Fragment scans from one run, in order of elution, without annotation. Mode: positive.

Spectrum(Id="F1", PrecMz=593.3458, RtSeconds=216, mz_values=[133.0842, 89.0582, 177.1116, 166.0880, 188.1034, 254.1433, 144.0774, 210.1151, 265.1655, 232.1292, 589.8148, 221.1384, 593.3438, 199.1247, 276.1562, 155.0981, 591.3652, 274.1807, 117.0878, 175.0953, 87.0433, 243.1487], intensity_values=[1.00, 0.87, 0.72, 0.34, 0.26, 0.25, 0.21, 0.21, 0.17, 0.17, 0.14, 0.13, 0.12, 0.12, 0.12, 0.11, 0.11, 0.10, 0.10, 0.08, 0.08, 0.08])

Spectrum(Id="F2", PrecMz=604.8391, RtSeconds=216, mz_values=[133.0855, 604.8401, 177.1112, 89.0584, 221.1381, 602.3596, 601.8571, 199.1258, 243.1548, 102.0668, 593.3488, 155.0990, 166.0881, 232.1267, 593.8480, 87.0417, 134.0882, 193.0545, 124.0780, 210.1165, 175.0973, 594.3502], intensity_values=[1.00, 0.99, 0.65, 0.60, 0.34, 0.27, 0.26, 0.17, 0.12, 0.12, 0.10, 0.10, 0.10, 0.09, 0.09, 0.09, 0.07, 0.07, 0.06, 0.06, 0.06, 0.06])

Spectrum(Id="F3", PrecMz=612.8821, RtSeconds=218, mz_values=[133.0859, 89.0580, 177.1103, 611.3235, 232.1287, 243.1524, 188.1025, 210.1141, 103.0387, 254.1407, 144.0789, 221.1357, 468.2559, 178.1107, 166.0890, 265.1613, 87.0424, 155.0922, 298.1732, 131.0692, 102.0661, 604.3751], intensity_values=[1.00, 0.68, 0.39, 0.36, 0.24, 0.19, 0.17, 0.17, 0.15, 0.15, 0.14, 0.12, 0.12, 0.12, 0.11, 0.10, 0.09, 0.09, 0.09, 0.08, 0.08, 0.08])

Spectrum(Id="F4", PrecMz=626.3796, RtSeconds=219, mz_values=[623.0317, 133.0849, 89.0584, 177.1114, 221.1367, 199.1236, 623.8668, 624.3754, 265.1636, 624.0317, 243.1483, 155.0997, 87.0427, 615.3634, 175.0949, 309.1874, 541.0082, 124.0811, 178.1168, 623.3362, 102.0671, 283.1763], intensity_values=[1.00, 0.82, 0.56, 0.46, 0.42, 0.23, 0.22, 0.18, 0.17, 0.16, 0.15, 0.13, 0.12, 0.10, 0.09, 0.09, 0.07, 0.07, 0.06, 0.06, 0.06, 0.06])

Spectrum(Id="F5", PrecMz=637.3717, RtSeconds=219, mz_values=[89.0582, 133.0850, 177.1101, 188.1035, 221.1378, 637.3687, 634.8931, 633.8441, 254.1431, 276.1553, 232.1337, 634.3469, 265.1655, 134.0882, 210.1183, 199.1249, 87.0427, 283.1751, 634.8382, 144.0774, 117.0916, 166.0890], intensity_values=[1.00, 0.98, 0.43, 0.33, 0.25, 0.24, 0.23, 0.15, 0.14, 0.14, 0.13, 0.11, 0.10, 0.07, 0.07, 0.07, 0.07, 0.07, 0.07, 0.06, 0.06, 0.06])

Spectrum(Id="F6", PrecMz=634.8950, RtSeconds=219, mz_values=[133.0855, 89.0578, 177.1118, 633.3381, 221.1362, 254.1434, 144.0763, 188.1054, 634.8933, 243.1553, 134.0879, 210.1176, 298.1711, 117.0902, 155.1000, 87.0430, 166.0919, 265.1655, 309.1915, 626.8770, 102.0696, 274.1800], intensity_values=[1.00, 0.76, 0.63, 0.54, 0.35, 0.23, 0.18, 0.18, 0.16, 0.16, 0.15, 0.15, 0.13, 0.12, 0.11, 0.11, 0.10, 0.09, 0.09, 0.09, 0.08, 0.08])

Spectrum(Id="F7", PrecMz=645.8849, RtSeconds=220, mz_values=[645.8846, 133.0853, 89.0583, 177.1110, 637.3665, 637.8849, 644.0172, 643.4086, 232.1302, 166.0886, 210.1161, 276.1572, 638.3831, 635.3899, 155.0976, 188.1031, 634.9008, 124.0787, 644.3760, 635.9031, 144.0806, 417.7411], intensity_values=[1.00, 0.77, 0.41, 0.39, 0.27, 0.21, 0.17, 0.16, 0.16, 0.15, 0.14, 0.14, 0.12, 0.12, 0.10, 0.09, 0.09, 0.09, 0.08, 0.07, 0.07, 0.06])

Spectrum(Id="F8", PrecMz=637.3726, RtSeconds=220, mz_values=[89.0584, 133.0849, 177.1121, 210.1168, 298.1696, 634.8900, 221.1381, 637.3638, 131.0706, 166.0905, 265.1667, 232.1254, 633.8446, 634.3450, 274.1807, 635.3577, 199.1296, 254.1444, 276.1559, 188.0995, 144.0784, 167.0950], intensity_values=[1.00, 0.82, 0.40, 0.25, 0.22, 0.21, 0.21, 0.20, 0.17, 0.16, 0.16, 0.15, 0.14, 0.13, 0.11, 0.10, 0.10, 0.10, 0.09, 0.09, 0.08, 0.08])

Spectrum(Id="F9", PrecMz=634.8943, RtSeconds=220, mz_values=[133.0851, 89.0580, 177.1089, 633.3408, 221.1395, 254.1441, 117.0907, 87.0421, 634.8885, 265.1656, 232.1254, 103.0400, 144.0794, 631.3630, 298.1700, 632.8638, 243.1411, 276.1470, 218.1173, 277.0916, 131.0682, 397.2434], intensity_values=[1.00, 0.58, 0.47, 0.34, 0.29, 0.21, 0.15, 0.13, 0.12, 0.11, 0.11, 0.11, 0.10, 0.10, 0.09, 0.09, 0.07, 0.07, 0.07, 0.07, 0.07, 0.07])

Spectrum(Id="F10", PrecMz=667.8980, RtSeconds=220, mz_values=[667.9010, 133.0849, 89.0573, 656.9044, 177.1143, 659.3865, 665.4180, 87.0442, 665.9209, 657.9147, 659.8929, 657.4111, 134.0883, 221.1386, 232.1303, 166.0874, 193.0487, 117.0882, 90.0594, 232.0974, 144.0732, 460.2647], intensity_values=[1.00, 0.22, 0.20, 0.20, 0.19, 0.17, 0.14, 0.14, 0.12, 0.12, 0.12, 0.10, 0.10, 0.08, 0.08, 0.06, 0.06, 0.06, 0.05, 0.05, 0.04, 0.04])

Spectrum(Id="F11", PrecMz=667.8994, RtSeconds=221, mz_values=[133.0849, 667.8970, 659.3867, 177.1107, 89.0566, 665.4222, 243.1530, 221.1371, 656.9163, 657.4191, 144.0761, 666.3711, 659.8794, 254.1439, 665.9232, 80.0535, 155.0965, 131.0691, 660.3876, 265.1643, 188.1035, 298.1683], intensity_values=[1.00, 0.84, 0.42, 0.42, 0.36, 0.20, 0.19, 0.18, 0.17, 0.16, 0.15, 0.13, 0.12, 0.12, 0.11, 0.10, 0.10, 0.09, 0.09, 0.09, 0.08, 0.08])

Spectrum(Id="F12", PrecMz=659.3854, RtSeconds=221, mz_values=[89.0589, 133.0842, 166.0904, 232.1278, 659.3870, 199.1271, 87.0411, 210.1175, 656.3588, 254.1442, 221.1390, 178.1172, 144.0774, 656.9008, 655.8593, 265.1578, 303.1755, 155.0979, 177.1110, 657.3170, 276.1572, 124.0766], intensity_values=[1.00, 1.00, 0.51, 0.28, 0.27, 0.25, 0.24, 0.24, 0.24, 0.23, 0.20, 0.19, 0.19, 0.19, 0.19, 0.18, 0.17, 0.17, 0.16, 0.15, 0.14, 0.14])

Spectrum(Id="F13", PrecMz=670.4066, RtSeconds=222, mz_values=[133.0849, 177.1111, 89.0583, 221.1369, 667.8962, 199.1264, 668.3979, 265.1637, 668.9035, 155.0971, 243.1528, 309.1917, 87.0417, 175.0969, 124.0782, 659.3863, 287.1786, 254.1428, 117.0899, 283.1741, 327.2057, 353.2143], intensity_values=[1.00, 0.89, 0.81, 0.52, 0.43, 0.42, 0.41, 0.37, 0.23, 0.22, 0.20, 0.17, 0.14, 0.12, 0.12, 0.12, 0.11, 0.10, 0.09, 0.09, 0.08, 0.08])

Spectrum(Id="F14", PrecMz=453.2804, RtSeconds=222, mz_values=[133.0844, 89.0580, 177.1125, 221.1352, 144.0766, 188.1045, 124.0787, 155.0984, 87.0428, 199.1242, 166.0904, 168.1073, 265.1612, 80.0515, 175.0948, 222.1415, 210.1125, 146.0932, 111.0685, 134.0857, 131.0691, 232.0760], intensity_values=[1.00, 0.87, 0.54, 0.28, 0.23, 0.23, 0.21, 0.21, 0.16, 0.15, 0.14, 0.13, 0.12, 0.09, 0.08, 0.07, 0.07, 0.07, 0.06, 0.06, 0.05, 0.05])

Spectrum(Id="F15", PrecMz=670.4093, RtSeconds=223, mz_values=[133.0847, 177.1118, 89.0583, 221.1362, 155.0991, 102.0669, 199.1247, 668.4064, 243.1514, 667.8940, 87.0426, 265.1658, 134.0889, 103.0391, 219.1209, 668.9068, 221.1917, 124.0781, 371.2266, 659.3895, 159.0943, 210.1174], intensity_values=[1.00, 0.62, 0.48, 0.41, 0.36, 0.35, 0.33, 0.25, 0.23, 0.23, 0.16, 0.13, 0.12, 0.09, 0.08, 0.08, 0.08, 0.08, 0.08, 0.08, 0.07, 0.07])

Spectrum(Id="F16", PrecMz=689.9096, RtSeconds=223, mz_values=[689.9164, 133.0851, 89.0582, 177.1097, 687.4348, 221.1375, 243.1531, 87.0422, 687.9326, 283.1760, 678.9209, 199.1263, 144.0768, 124.0804, 679.4233, 265.1681, 188.1012, 687.1790, 656.9142, 687.2775, 342.6892, 254.1538], intensity_values=[1.00, 0.96, 0.83, 0.74, 0.45, 0.40, 0.35, 0.32, 0.30, 0.24, 0.24, 0.22, 0.21, 0.21, 0.18, 0.16, 0.16, 0.12, 0.12, 0.12, 0.11, 0.10])

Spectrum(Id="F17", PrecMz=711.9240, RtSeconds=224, mz_values=[711.9224, 89.0578, 177.1099, 133.0868, 709.9506, 709.4508, 221.1397, 703.4160, 283.1818, 155.0974, 704.4210, 87.0397, 243.1586, 703.9261, 710.3380, 562.6738, 166.0935, 700.9449, 342.6898, 210.1198, 666.5867, 90.0596], intensity_values=[1.00, 0.56, 0.40, 0.34, 0.23, 0.15, 0.15, 0.14, 0.12, 0.12, 0.12, 0.11, 0.09, 0.09, 0.09, 0.09, 0.09, 0.09, 0.08, 0.08, 0.08, 0.08])

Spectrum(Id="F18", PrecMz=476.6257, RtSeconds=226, mz_values=[89.0582, 133.0842, 177.1123, 155.0982, 124.0801, 102.0661, 146.0925, 221.1357, 87.0442, 168.1057, 80.0535, 199.1234, 164.1041, 117.0920, 142.0912, 166.0879, 111.0711, 131.0682, 243.1517, 175.0920, 265.1636, 134.0880], intensity_values=[1.00, 0.98, 0.58, 0.48, 0.41, 0.28, 0.21, 0.21, 0.12, 0.11, 0.10, 0.09, 0.09, 0.09, 0.09, 0.08, 0.08, 0.07, 0.06, 0.06, 0.05, 0.05])

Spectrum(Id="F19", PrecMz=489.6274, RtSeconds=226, mz_values=[89.0587, 133.0847, 177.1118, 155.0994, 124.0802, 102.0647, 221.1390, 117.0901, 134.0883, 166.0879, 80.0531, 199.1240, 168.1065, 210.1122, 254.1445, 164.0996, 146.0932, 144.0744, 87.0416, 186.1216, 190.1225, 103.0372], intensity_values=[1.00, 0.92, 0.59, 0.47, 0.43, 0.28, 0.28, 0.18, 0.18, 0.17, 0.17, 0.15, 0.14, 0.13, 0.13, 0.12, 0.12, 0.11, 0.11, 0.08, 0.08, 0.07])

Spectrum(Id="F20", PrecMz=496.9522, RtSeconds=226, mz_values=[133.0854, 89.0581, 144.0754, 188.1021, 221.1369, 177.1074, 166.0897, 124.0808, 102.0673, 199.1240, 232.1313, 146.0923, 178.1109, 155.0956, 254.1449, 115.0753, 134.0867, 243.1543, 175.0955, 87.0420, 276.1562, 494.3068], intensity_values=[1.00, 0.71, 0.35, 0.33, 0.30, 0.25, 0.25, 0.21, 0.17, 0.16, 0.14, 0.14, 0.14, 0.13, 0.13, 0.11, 0.11, 0.09, 0.09, 0.08, 0.08, 0.07])

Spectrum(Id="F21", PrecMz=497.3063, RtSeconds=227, mz_values=[89.0580, 133.0848, 177.1134, 124.0790, 155.0974, 199.1255, 221.1391, 166.0896, 146.0929, 188.1044, 87.0426, 102.0674, 144.0751, 175.0941, 210.1137, 134.0880, 437.2353, 122.0683, 193.1089, 131.0714, 371.2340, 190.1169], intensity_values=[1.00, 0.95, 0.45, 0.42, 0.32, 0.26, 0.26, 0.22, 0.21, 0.20, 0.19, 0.19, 0.18, 0.13, 0.10, 0.09, 0.09, 0.08, 0.08, 0.07, 0.07, 0.07])

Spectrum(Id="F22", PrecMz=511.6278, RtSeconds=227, mz_values=[133.0840, 89.0581, 177.1120, 188.1048, 232.1286, 221.1419, 144.0747, 210.1196, 199.1238, 221.1219, 87.0425, 324.1724, 166.0905, 277.1005, 146.0909, 222.1401, 393.2092, 228.1527, 149.0450, 391.2010, 102.0660, 137.0642], intensity_values=[1.00, 0.85, 0.67, 0.67, 0.65, 0.59, 0.52, 0.40, 0.35, 0.33, 0.31, 0.31, 0.29, 0.24, 0.22, 0.22, 0.21, 0.20, 0.20, 0.19, 0.19, 0.18])

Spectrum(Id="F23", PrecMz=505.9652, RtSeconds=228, mz_values=[133.0846, 89.0584, 177.1111, 124.0793, 146.0939, 102.0664, 155.0974, 199.1243, 166.0880, 80.0539, 221.1409, 188.1037, 87.0433, 243.1493, 196.0815, 134.0877, 117.0893, 210.1146, 144.0768, 190.1203, 254.1383, 232.1290], intensity_values=[1.00, 0.80, 0.49, 0.39, 0.32, 0.32, 0.27, 0.22, 0.21, 0.21, 0.18, 0.15, 0.12, 0.11, 0.07, 0.07, 0.06, 0.06, 0.06, 0.06, 0.06, 0.06])

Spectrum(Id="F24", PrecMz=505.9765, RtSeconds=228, mz_values=[133.0853, 89.0583, 177.1109, 155.0987, 221.1375, 102.0667, 124.0803, 80.0528, 146.0933, 199.1244, 87.0418, 166.0895, 243.1528, 90.0623, 188.1038, 134.0898, 210.1171, 168.1053, 144.0745, 503.2657, 175.0916, 232.1297], intensity_values=[1.00, 0.74, 0.68, 0.32, 0.26, 0.26, 0.26, 0.21, 0.17, 0.15, 0.12, 0.12, 0.10, 0.10, 0.09, 0.08, 0.07, 0.07, 0.06, 0.06, 0.06, 0.05])

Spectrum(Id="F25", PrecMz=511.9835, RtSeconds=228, mz_values=[89.0584, 221.1380, 177.1115, 133.0839, 166.0911, 102.0664, 80.0534, 168.1064, 188.1039, 144.0784, 124.0785, 232.1290, 87.0430, 210.1152, 190.1228, 155.0988, 146.0930, 255.1480, 175.0980, 219.1215, 199.1233, 250.8228], intensity_values=[1.00, 0.69, 0.66, 0.60, 0.51, 0.43, 0.31, 0.26, 0.25, 0.23, 0.21, 0.21, 0.20, 0.18, 0.18, 0.17, 0.16, 0.16, 0.15, 0.15, 0.14, 0.13])

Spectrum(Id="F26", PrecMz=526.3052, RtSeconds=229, mz_values=[89.0584, 133.0850, 177.1099, 166.0898, 124.0810, 254.1390, 144.0765, 210.1181, 221.1346, 265.1706, 102.0666, 232.1333, 521.3011, 188.1058, 520.9709, 199.1303, 155.0955, 243.1556, 251.8161, 294.8349, 279.8478, 417.2267], intensity_values=[1.00, 0.94, 0.86, 0.49, 0.41, 0.38, 0.36, 0.31, 0.28, 0.28, 0.27, 0.26, 0.22, 0.17, 0.16, 0.14, 0.12, 0.12, 0.11, 0.10, 0.10, 0.10])

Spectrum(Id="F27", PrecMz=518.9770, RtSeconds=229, mz_values=[89.0577, 133.0853, 177.1105, 155.0991, 166.0907, 80.0535, 221.1384, 168.1056, 210.1158, 232.1307, 90.0607, 265.1649, 144.0729, 124.0777, 188.1055, 146.0897, 175.0934, 102.0678, 283.1769, 103.0383, 383.1938, 254.1433], intensity_values=[1.00, 0.69, 0.63, 0.28, 0.26, 0.24, 0.24, 0.20, 0.19, 0.17, 0.16, 0.15, 0.14, 0.14, 0.14, 0.13, 0.11, 0.10, 0.09, 0.09, 0.09, 0.08])

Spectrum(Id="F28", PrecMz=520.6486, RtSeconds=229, mz_values=[133.0845, 89.0583, 177.1107, 155.0993, 124.0804, 221.1387, 102.0661, 146.0936, 80.0532, 199.1259, 243.1511, 166.0896, 188.0995, 168.1059, 134.0881, 87.0438, 117.0898, 190.1194, 131.0686, 210.1163, 142.0916, 232.1346], intensity_values=[1.00, 0.78, 0.63, 0.30, 0.27, 0.26, 0.25, 0.23, 0.17, 0.16, 0.11, 0.10, 0.09, 0.08, 0.08, 0.07, 0.07, 0.07, 0.07, 0.07, 0.06, 0.06])

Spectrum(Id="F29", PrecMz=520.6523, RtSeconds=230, mz_values=[133.0843, 89.0580, 177.1119, 155.0990, 199.1262, 124.0797, 102.0665, 221.1386, 87.0412, 243.1541, 80.0537, 146.0921, 166.0930, 168.1039, 175.0956, 210.1149, 90.0608, 144.0753, 503.3120, 164.1033, 131.0683, 518.2921], intensity_values=[1.00, 0.77, 0.73, 0.32, 0.26, 0.25, 0.21, 0.19, 0.15, 0.12, 0.10, 0.09, 0.09, 0.09, 0.09, 0.06, 0.06, 0.05, 0.05, 0.04, 0.04, 0.04])

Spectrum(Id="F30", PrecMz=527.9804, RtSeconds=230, mz_values=[133.0847, 89.0582, 177.1130, 221.1353, 155.1024, 199.1237, 87.0432, 232.1310, 146.0946, 144.0746, 525.9663, 188.0971, 210.1145, 102.0670, 124.0801, 353.2180, 111.0710, 131.0725, 443.1427, 90.0615, 134.0884, 511.3360], intensity_values=[1.00, 0.90, 0.88, 0.51, 0.38, 0.32, 0.29, 0.28, 0.27, 0.25, 0.25, 0.21, 0.17, 0.16, 0.13, 0.12, 0.12, 0.12, 0.11, 0.10, 0.10, 0.10])

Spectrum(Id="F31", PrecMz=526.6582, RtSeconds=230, mz_values=[177.1111, 133.0836, 89.0581, 124.0810, 243.1525, 146.0907, 188.1044, 221.1392, 102.0677, 144.0769, 80.0546, 155.1001, 166.0907, 178.1190, 232.1327, 190.1257, 161.1199, 254.1418, 210.1138, 131.0683, 217.1053, 283.1739], intensity_values=[1.00, 0.91, 0.89, 0.30, 0.29, 0.28, 0.28, 0.28, 0.25, 0.24, 0.21, 0.21, 0.18, 0.18, 0.14, 0.14, 0.13, 0.12, 0.11, 0.11, 0.11, 0.10])

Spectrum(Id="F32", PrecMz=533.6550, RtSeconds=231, mz_values=[89.0576, 177.1107, 133.0846, 155.0990, 124.0793, 221.1384, 146.0931, 102.0676, 80.0542, 199.1252, 87.0416, 164.1039, 111.0718, 134.0884, 168.1054, 190.1246, 117.0890, 178.1147, 265.1640, 131.0722, 188.1039, 210.1194], intensity_values=[1.00, 0.95, 0.91, 0.43, 0.43, 0.42, 0.37, 0.32, 0.29, 0.23, 0.19, 0.15, 0.14, 0.14, 0.13, 0.12, 0.12, 0.09, 0.09, 0.09, 0.08, 0.07])

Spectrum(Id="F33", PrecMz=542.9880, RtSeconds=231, mz_values=[133.0844, 89.0581, 177.1107, 221.1403, 166.0897, 243.1527, 146.0949, 155.0982, 107.0686, 265.1606, 221.1189, 541.2941, 188.1017, 102.0676, 144.0752, 210.1163, 80.0522, 232.1261, 87.0448, 283.1780, 124.0794, 199.1243], intensity_values=[1.00, 0.64, 0.55, 0.22, 0.21, 0.21, 0.21, 0.19, 0.15, 0.14, 0.13, 0.12, 0.12, 0.12, 0.12, 0.12, 0.10, 0.10, 0.10, 0.10, 0.09, 0.09])

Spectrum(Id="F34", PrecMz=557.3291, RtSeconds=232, mz_values=[133.0843, 89.0585, 177.1107, 124.0800, 221.1405, 166.0886, 555.6485, 188.1038, 80.0544, 254.1451, 199.1248, 155.0977, 90.0625, 144.0789, 146.0930, 102.0672, 232.1299, 117.0909, 550.6561, 243.1497, 287.1706, 168.1032], intensity_values=[1.00, 0.62, 0.43, 0.31, 0.27, 0.23, 0.16, 0.14, 0.13, 0.12, 0.12, 0.11, 0.10, 0.10, 0.10, 0.09, 0.09, 0.07, 0.07, 0.07, 0.07, 0.06])

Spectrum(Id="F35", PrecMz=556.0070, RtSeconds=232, mz_values=[133.0844, 89.0582, 177.1127, 80.0533, 102.0669, 221.1388, 199.1243, 155.0956, 166.0854, 210.1159, 146.0912, 188.1043, 144.0789, 164.1060, 124.0779, 243.1493, 232.1312, 175.0982, 87.0424, 550.6566, 131.0667, 298.1637], intensity_values=[1.00, 0.87, 0.49, 0.42, 0.29, 0.25, 0.25, 0.23, 0.22, 0.21, 0.20, 0.19, 0.18, 0.18, 0.15, 0.15, 0.13, 0.12, 0.12, 0.11, 0.10, 0.09])

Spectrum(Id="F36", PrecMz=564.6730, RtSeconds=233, mz_values=[89.0587, 133.0851, 177.1115, 155.0977, 124.0797, 102.0661, 199.1263, 243.1515, 164.1052, 221.1374, 134.0882, 146.0943, 188.0992, 178.1165, 175.0976, 561.9667, 219.1188, 254.1460, 263.1503, 265.1646, 278.1433, 191.0847], intensity_values=[1.00, 0.79, 0.49, 0.33, 0.23, 0.21, 0.20, 0.19, 0.11, 0.09, 0.09, 0.08, 0.08, 0.07, 0.07, 0.07, 0.07, 0.06, 0.06, 0.06, 0.06, 0.06])

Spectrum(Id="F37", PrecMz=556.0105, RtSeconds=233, mz_values=[133.0843, 89.0588, 177.1117, 221.1364, 146.0935, 155.0996, 168.1089, 102.0677, 144.0768, 210.1170, 175.0972, 265.1665, 166.0898, 209.1124, 124.0783, 254.1394, 449.2229, 117.0888, 276.1525, 397.2375, 240.7848, 201.7714], intensity_values=[1.00, 0.85, 0.37, 0.30, 0.30, 0.24, 0.24, 0.24, 0.22, 0.19, 0.17, 0.16, 0.12, 0.12, 0.12, 0.11, 0.11, 0.11, 0.11, 0.11, 0.10, 0.10])

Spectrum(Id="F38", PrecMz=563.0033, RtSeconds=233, mz_values=[133.0849, 177.1114, 89.0589, 221.1369, 155.0977, 124.0801, 102.0661, 80.0530, 87.0422, 199.1226, 265.1653, 243.1538, 146.0919, 168.1071, 222.1411, 111.0741, 90.0613, 164.1035, 178.1183, 144.0768, 190.1210, 161.1147], intensity_values=[1.00, 0.80, 0.75, 0.46, 0.44, 0.30, 0.24, 0.21, 0.16, 0.14, 0.13, 0.13, 0.12, 0.12, 0.11, 0.11, 0.11, 0.09, 0.09, 0.09, 0.07, 0.07])

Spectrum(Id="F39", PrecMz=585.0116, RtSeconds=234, mz_values=[133.0856, 177.1106, 89.0580, 221.1478, 188.1036, 265.1642, 166.0918, 87.0432, 124.0782, 232.1304, 215.1299, 199.1194, 567.3331, 283.1774, 155.0977, 276.1588, 144.0784, 146.0950, 243.1485, 339.1796, 254.1402, 131.0836], intensity_values=[1.00, 0.67, 0.59, 0.29, 0.27, 0.22, 0.21, 0.20, 0.19, 0.17, 0.17, 0.15, 0.15, 0.14, 0.13, 0.13, 0.11, 0.11, 0.11, 0.11, 0.11, 0.10])

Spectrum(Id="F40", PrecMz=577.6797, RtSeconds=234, mz_values=[133.0844, 89.0582, 177.1122, 221.1397, 155.0979, 199.1279, 102.0675, 243.1503, 131.0699, 188.1007, 144.0768, 221.1154, 397.2494, 309.1973, 80.0541, 210.1107, 316.8540, 147.0990, 124.0790, 146.0918, 265.1509, 87.0471], intensity_values=[1.00, 0.64, 0.62, 0.29, 0.24, 0.22, 0.21, 0.11, 0.10, 0.08, 0.08, 0.08, 0.08, 0.07, 0.07, 0.07, 0.07, 0.06, 0.06, 0.06, 0.06, 0.06])

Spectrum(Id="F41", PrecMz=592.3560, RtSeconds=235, mz_values=[133.0841, 177.1128, 89.0573, 221.1399, 102.0671, 243.1491, 199.1255, 124.0792, 146.0955, 155.0988, 207.0557, 315.2052, 222.1468, 227.1533, 164.1051, 336.8688, 570.9853, 278.1490, 265.1555, 469.1667, 251.1378, 279.8140], intensity_values=[1.00, 0.41, 0.38, 0.27, 0.24, 0.19, 0.17, 0.15, 0.10, 0.10, 0.09, 0.08, 0.08, 0.08, 0.08, 0.08, 0.07, 0.07, 0.07, 0.07, 0.07, 0.07])

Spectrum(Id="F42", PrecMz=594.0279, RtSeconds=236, mz_values=[133.0856, 177.1122, 89.0579, 221.1381, 199.1251, 155.0992, 102.0658, 146.0939, 124.0797, 276.1561, 175.0963, 265.1600, 87.0429, 166.0864, 134.0866, 168.1086, 591.6514, 243.1503, 190.1175, 232.1309, 289.1539, 283.1771], intensity_values=[1.00, 0.78, 0.51, 0.45, 0.42, 0.40, 0.28, 0.21, 0.19, 0.16, 0.14, 0.13, 0.12, 0.11, 0.11, 0.10, 0.10, 0.09, 0.08, 0.08, 0.08, 0.08])

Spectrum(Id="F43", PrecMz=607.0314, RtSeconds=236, mz_values=[177.1116, 89.0574, 133.0850, 221.1387, 144.0761, 303.1689, 124.0751, 358.1747, 188.0997, 166.0888, 276.1451, 265.1532, 325.1418, 168.0966, 243.1541, 155.1005, 254.1440, 345.8731, 275.1594, 516.5701, 290.8887, 417.7530], intensity_values=[1.00, 0.85, 0.75, 0.38, 0.28, 0.27, 0.27, 0.22, 0.21, 0.20, 0.19, 0.18, 0.17, 0.16, 0.16, 0.15, 0.15, 0.14, 0.14, 0.13, 0.13, 0.13])

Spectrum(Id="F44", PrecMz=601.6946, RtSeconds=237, mz_values=[133.0835, 177.1091, 89.0578, 87.0461, 144.0755, 124.0808, 146.0927, 166.0879, 232.1355, 221.1316, 422.1696, 142.0939, 298.1687, 254.1517, 457.2033, 483.2719, 237.1445, 327.2014, 587.3555, 599.3210, 338.8613, 486.5155], intensity_values=[1.00, 0.75, 0.57, 0.32, 0.22, 0.20, 0.19, 0.18, 0.17, 0.16, 0.16, 0.16, 0.16, 0.14, 0.14, 0.14, 0.13, 0.13, 0.13, 0.13, 0.12, 0.12])

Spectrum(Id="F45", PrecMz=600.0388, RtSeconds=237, mz_values=[133.0857, 177.1136, 89.0584, 221.1368, 103.0392, 199.1261, 102.0676, 188.1024, 155.0988, 175.1040, 265.1627, 124.0790, 195.1332, 374.9585, 276.1567, 257.1136, 234.1489, 564.0786, 195.0979, 287.1757, 335.2026, 549.8218], intensity_values=[1.00, 0.69, 0.60, 0.41, 0.28, 0.21, 0.20, 0.18, 0.17, 0.17, 0.16, 0.15, 0.14, 0.14, 0.13, 0.13, 0.12, 0.12, 0.12, 0.12, 0.12, 0.12])

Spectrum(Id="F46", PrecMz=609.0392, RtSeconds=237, mz_values=[177.1113, 89.0580, 133.0838, 155.0987, 199.1257, 221.1353, 87.0427, 124.0785, 188.1042, 243.1543, 265.1637, 146.0940, 80.0551, 103.0376, 180.1003, 607.3399, 166.0909, 178.1160, 279.2012, 156.1021, 169.0794, 545.2205], intensity_values=[1.00, 0.85, 0.75, 0.42, 0.30, 0.29, 0.27, 0.19, 0.17, 0.15, 0.14, 0.12, 0.11, 0.10, 0.10, 0.09, 0.08, 0.08, 0.08, 0.08, 0.08, 0.08])

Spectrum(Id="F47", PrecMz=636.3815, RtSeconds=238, mz_values=[133.0851, 177.1114, 89.0577, 232.1305, 166.0927, 155.1006, 102.0644, 243.1474, 265.1656, 190.1142, 87.0422, 80.0514, 254.1444, 336.8802, 199.1162, 221.1341, 168.1051, 270.8385, 317.6928, 191.1258, 409.0487, 166.0376], intensity_values=[1.00, 0.53, 0.39, 0.25, 0.24, 0.24, 0.18, 0.17, 0.17, 0.14, 0.13, 0.13, 0.12, 0.12, 0.10, 0.09, 0.09, 0.09, 0.08, 0.08, 0.08, 0.07])

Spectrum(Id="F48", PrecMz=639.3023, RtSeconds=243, mz_values=[639.3021, 301.1542, 429.1667, 431.1785, 328.1405, 430.1724, 255.1510, 516.2349, 302.1604, 329.1569, 120.0816, 298.1705, 226.1077, 428.9904, 285.1250, 626.3328, 252.9351, 339.1609, 353.1726, 211.1362, 212.0894, 300.1376], intensity_values=[1.00, 0.54, 0.52, 0.18, 0.13, 0.13, 0.12, 0.10, 0.09, 0.09, 0.09, 0.09, 0.08, 0.08, 0.08, 0.08, 0.07, 0.07, 0.07, 0.07, 0.07, 0.07])

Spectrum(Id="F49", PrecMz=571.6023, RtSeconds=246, mz_values=[89.0585, 133.0868, 177.1124, 146.0930, 168.1062, 144.0772, 87.0380, 155.0985, 80.0520, 102.0648, 131.0680, 289.1605, 134.0856, 265.1670, 210.1161, 541.4161, 117.0903, 298.1648, 569.3081, 124.0771, 178.1004, 249.1455], intensity_values=[1.00, 0.92, 0.50, 0.39, 0.35, 0.34, 0.25, 0.20, 0.18, 0.17, 0.17, 0.16, 0.15, 0.15, 0.14, 0.13, 0.13, 0.13, 0.12, 0.11, 0.11, 0.10])

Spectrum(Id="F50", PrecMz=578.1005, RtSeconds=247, mz_values=[133.0842, 89.0582, 146.0936, 177.1100, 155.0995, 199.1257, 80.0535, 102.0679, 243.1643, 221.1194, 115.0755, 309.2006, 178.0843, 380.2159, 103.0752, 221.1456, 188.1009, 156.0954, 168.1089, 232.0953, 232.1437, 234.1463], intensity_values=[1.00, 0.70, 0.48, 0.45, 0.39, 0.36, 0.32, 0.25, 0.17, 0.14, 0.14, 0.14, 0.11, 0.11, 0.11, 0.11, 0.10, 0.10, 0.10, 0.10, 0.10, 0.10])

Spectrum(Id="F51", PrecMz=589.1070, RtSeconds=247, mz_values=[89.0590, 133.0849, 177.1128, 155.1002, 124.0807, 265.1653, 146.0923, 585.9823, 87.0417, 199.1260, 102.0669, 254.1397, 329.1280, 219.1170, 443.3113, 231.0237, 345.8632, 445.2246, 80.0538, 87.0787, 164.1002, 349.1861], intensity_values=[1.00, 0.92, 0.53, 0.41, 0.30, 0.22, 0.20, 0.18, 0.17, 0.17, 0.16, 0.16, 0.13, 0.12, 0.12, 0.11, 0.11, 0.11, 0.11, 0.11, 0.11, 0.11])

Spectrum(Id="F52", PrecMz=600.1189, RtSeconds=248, mz_values=[177.1119, 80.0522, 89.0574, 133.0820, 124.0825, 146.0905, 178.1131, 243.1475, 221.1390, 175.0982, 349.0789, 283.1708, 483.7622, 496.3083, 102.0665, 117.0711, 540.1004, 117.0942, 165.0784, 199.1249, 212.1345, 298.1631], intensity_values=[1.00, 0.58, 0.55, 0.44, 0.37, 0.24, 0.23, 0.20, 0.19, 0.18, 0.16, 0.15, 0.15, 0.15, 0.14, 0.14, 0.13, 0.13, 0.13, 0.13, 0.13, 0.13])

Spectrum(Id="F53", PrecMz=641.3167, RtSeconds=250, mz_values=[301.1522, 641.3152, 429.1639, 431.1829, 329.1486, 430.1664, 516.2281, 639.2899, 89.0583, 517.2361, 188.0923, 269.1261, 272.1165, 431.1492, 180.1039, 178.1146, 303.1691, 200.0952, 383.1615, 166.0891, 284.1516, 133.0834], intensity_values=[1.00, 0.73, 0.71, 0.37, 0.36, 0.32, 0.26, 0.22, 0.21, 0.19, 0.19, 0.18, 0.15, 0.13, 0.13, 0.12, 0.12, 0.12, 0.11, 0.11, 0.10, 0.10])

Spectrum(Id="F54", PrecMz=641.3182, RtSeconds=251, mz_values=[641.3210, 429.1663, 516.2307, 301.1563, 431.1778, 133.0841, 430.1748, 89.0574, 355.1735, 413.1699, 177.1128, 329.1475, 639.3026, 269.1231, 517.2465, 285.1229, 283.1454, 193.9932, 242.1391, 243.1308, 316.8651, 166.0934], intensity_values=[1.00, 0.58, 0.34, 0.28, 0.28, 0.19, 0.18, 0.15, 0.14, 0.12, 0.12, 0.10, 0.08, 0.08, 0.07, 0.06, 0.06, 0.05, 0.05, 0.05, 0.05, 0.05])

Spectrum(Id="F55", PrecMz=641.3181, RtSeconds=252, mz_values=[641.3201, 429.1677, 301.1602, 431.1852, 430.1679, 199.1241, 516.2303, 639.3098, 133.0838, 303.1700, 302.1570, 329.1464, 328.1405, 305.1881, 89.0591, 221.1387, 401.1776, 180.0985, 188.1034, 166.0948, 639.3503, 266.1457], intensity_values=[1.00, 0.52, 0.33, 0.31, 0.22, 0.21, 0.21, 0.19, 0.17, 0.16, 0.15, 0.15, 0.15, 0.14, 0.13, 0.13, 0.12, 0.11, 0.11, 0.11, 0.11, 0.10])

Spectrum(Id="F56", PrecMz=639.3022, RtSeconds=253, mz_values=[429.1667, 301.1542, 639.3006, 180.1018, 328.1420, 430.1705, 516.2421, 431.1785, 329.1485, 401.1699, 413.1781, 329.1936, 284.1464, 255.1568, 188.0901, 327.1781, 257.1648, 240.1242, 620.2489, 341.1707, 133.0853, 254.9235], intensity_values=[1.00, 0.64, 0.50, 0.38, 0.34, 0.33, 0.21, 0.21, 0.18, 0.17, 0.15, 0.15, 0.14, 0.14, 0.14, 0.13, 0.12, 0.12, 0.11, 0.11, 0.10, 0.10])

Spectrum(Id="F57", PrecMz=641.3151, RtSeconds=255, mz_values=[641.3218, 429.1662, 301.1573, 639.3204, 431.1801, 371.1581, 325.1525, 285.1587, 89.0586, 432.1828, 403.1291, 177.1124, 638.3516, 180.1016, 516.2374, 193.1071, 204.0654, 401.1699, 302.1567, 399.0823, 166.0943, 209.1265], intensity_values=[1.00, 0.76, 0.51, 0.29, 0.21, 0.15, 0.14, 0.13, 0.13, 0.13, 0.12, 0.12, 0.11, 0.11, 0.11, 0.10, 0.10, 0.10, 0.09, 0.09, 0.09, 0.09])

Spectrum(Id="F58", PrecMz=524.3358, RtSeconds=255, mz_values=[524.3337, 368.2148, 507.3834, 504.3087, 213.0647, 491.2901, 522.2079, 329.1418, 458.1832, 460.1993, 481.3042, 295.0330, 325.1719, 251.1340, 289.1759, 308.0966, 121.0654, 177.1059, 213.1258, 436.7775, 241.0396, 449.2498], intensity_values=[1.00, 0.15, 0.15, 0.13, 0.13, 0.13, 0.13, 0.12, 0.12, 0.12, 0.12, 0.11, 0.11, 0.10, 0.10, 0.10, 0.09, 0.09, 0.09, 0.09, 0.09, 0.09])

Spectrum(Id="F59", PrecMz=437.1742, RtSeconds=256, mz_values=[437.1792, 377.1591, 236.1342, 380.1750, 149.0948, 408.1504, 128.0693, 83.0085, 141.0682, 335.1899, 99.9896, 119.0835, 379.1522, 99.0430, 435.4255, 142.0771, 175.0948, 175.1118, 271.9940, 297.1527, 390.2030, 142.9408], intensity_values=[1.00, 0.21, 0.13, 0.12, 0.10, 0.08, 0.08, 0.07, 0.07, 0.07, 0.07, 0.07, 0.07, 0.07, 0.06, 0.06, 0.06, 0.06, 0.06, 0.06, 0.06, 0.05])

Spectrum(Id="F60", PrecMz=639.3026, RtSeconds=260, mz_values=[639.3028, 301.1545, 429.1639, 431.1848, 516.2354, 430.1703, 329.1490, 517.2324, 413.1734, 355.1644, 371.1576, 257.1266, 286.1335, 255.1461, 401.1718, 284.1528, 623.3169, 328.1435, 287.1382, 302.1638, 330.1557, 199.1271], intensity_values=[1.00, 0.57, 0.46, 0.27, 0.22, 0.15, 0.14, 0.11, 0.10, 0.10, 0.09, 0.09, 0.09, 0.08, 0.07, 0.07, 0.06, 0.06, 0.06, 0.06, 0.06, 0.05])

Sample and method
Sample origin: Homo sapiens
Acquired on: maXis
Study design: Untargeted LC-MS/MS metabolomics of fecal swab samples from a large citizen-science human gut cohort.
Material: feces
Clinical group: unhealthy (not otherwise specified)
Extract: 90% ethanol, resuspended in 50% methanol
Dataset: AmericanGut3K dataset
